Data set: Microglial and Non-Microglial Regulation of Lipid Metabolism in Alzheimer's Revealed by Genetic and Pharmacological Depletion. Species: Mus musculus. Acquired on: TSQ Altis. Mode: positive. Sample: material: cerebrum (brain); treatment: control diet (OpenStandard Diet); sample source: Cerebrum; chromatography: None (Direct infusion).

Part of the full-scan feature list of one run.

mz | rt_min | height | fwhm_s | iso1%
293.1 | 0.42 | 4.4e5 | 4 | -
429.1 | 0.42 | 3.4e5 | 6 | 36
211.0 | 0.42 | 2.6e5 | 4 | -
561.3 | 0.42 | 2.5e5 | 5 | 29
560.3 | 0.42 | 2.2e5 | 3 | -
355.2 | 0.42 | 1.9e5 | 4 | -
405.3 | 0.42 | 1.5e5 | 4 | -
225.0 | 0.42 | 1.1e5 | 5 | -
322.1 | 0.42 | 1.0e5 | 4 | -
524.2 | 0.42 | 9.3e4 | 4 | -
523.3 | 0.42 | 9.1e4 | 5 | -
304.2 | 0.42 | 8.3e4 | 4 | -
486.2 | 0.42 | 7.6e4 | 5 | -
487.1 | 0.42 | 7.2e4 | 4 | -
333.1 | 0.42 | 7.1e4 | 5 | -
599.1 | 0.42 | 5.9e4 | 5 | -
482.2 | 0.42 | 4.8e4 | 4 | -
598.3 | 0.42 | 4.8e4 | 5 | -
168.0 | 0.42 | 3.9e4 | 4 | -
337.0 | 0.44 | 1.3e6 | 4 | -
425.2 | 0.44 | 7.0e5 | 5 | 31
223.0 | 0.44 | 4.0e5 | 4 | -
185.0 | 0.44 | 2.8e5 | 4 | -
277.0 | 0.44 | 2.4e5 | 4 | 12
295.1 | 0.44 | 1.6e5 | 4 | 18
276.0 | 0.44 | 1.5e5 | 7 | -
250.1 | 0.44 | 9.5e4 | 4 | -
222.1 | 0.44 | 6.2e4 | 4 | -
428.1 | 0.44 | 4.5e4 | 8 | -
354.1 | 0.44 | 4.0e4 | 5 | -
584.3 | 0.44 | 4.0e4 | 6 | -
583.7 | 0.44 | 3.1e4 | 5 | -
541.9 | 0.44 | 3.0e4 | 4 | -
358.2 | 0.44 | 2.9e4 | 5 | -
336.2 | 0.44 | 2.6e4 | 3 | -
357.7 | 0.44 | 2.0e4 | 5 | -
443.4 | 0.44 | 1.7e4 | 5 | -
531.3 | 0.44 | 1.2e4 | 6 | -
571.7 | 0.44 | 7.6e3 | 4 | -
193.0 | 0.45 | 3.7e5 | 4 | 18
